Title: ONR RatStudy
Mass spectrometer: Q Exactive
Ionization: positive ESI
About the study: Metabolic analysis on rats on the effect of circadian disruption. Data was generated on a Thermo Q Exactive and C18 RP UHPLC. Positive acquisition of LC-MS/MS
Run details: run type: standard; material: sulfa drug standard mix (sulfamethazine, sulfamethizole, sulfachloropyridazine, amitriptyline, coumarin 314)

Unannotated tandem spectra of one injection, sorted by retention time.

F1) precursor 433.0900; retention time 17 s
57.070 2
71.086 7
85.101 4
89.060 2
149.023 7
185.043 13
203.052 29
277.000 4
365.105 100
366.108 12

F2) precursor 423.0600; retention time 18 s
71.048 3
80.948 7
89.060 6
102.110 4
185.042 10
203.053 31
278.067 5
365.105 100
365.148 5
366.106 15

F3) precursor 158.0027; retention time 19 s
55.935 10
78.997 8
79.021 26
84.960 17
97.008 31
106.992 55
111.968 11
125.002 100
128.951 16
135.945 7

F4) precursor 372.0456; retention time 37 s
73.047 9
91.057 23
232.073 29
233.076 6
260.068 100
261.071 18
285.009 10
304.057 4
355.070 5
357.071 3

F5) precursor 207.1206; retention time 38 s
84.960 75
102.970 14
125.986 17
143.997 41
149.060 45
174.985 11
178.086 100
179.090 13
184.969 59
207.121 90

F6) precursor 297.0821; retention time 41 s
84.960 33
199.908 15
225.042 17
232.928 100
250.938 82
254.909 18
278.140 22
281.048 24
283.030 92
284.031 26

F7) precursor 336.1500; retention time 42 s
58.904 42
73.992 50
217.109 88
221.210 60
234.030 60
292.154 100
315.866 64

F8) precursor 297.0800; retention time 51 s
84.960 25
209.178 12
210.056 12
232.929 82
244.886 16
250.938 64
254.911 18
266.735 12
281.052 13
283.030 100

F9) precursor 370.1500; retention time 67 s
73.047 41
91.057 100
264.159 16
268.979 13
285.009 61
302.988 15
308.147 20
326.159 60
355.070 44
370.149 19

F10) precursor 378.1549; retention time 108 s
188.107 20
189.114 7
228.102 100
229.105 15
260.092 4
274.108 2
288.123 12
289.125 5
302.138 12
378.154 12

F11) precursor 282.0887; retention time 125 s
92.049 16
108.044 26
124.087 60
125.091 10
158.007 45
205.047 11
206.039 100
207.043 9
213.113 7
282.089 19

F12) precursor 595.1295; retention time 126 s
279.089 5
290.102 2
317.046 100
318.050 14
318.133 4
335.047 6
344.056 2
353.059 5
485.304 14
486.303 3
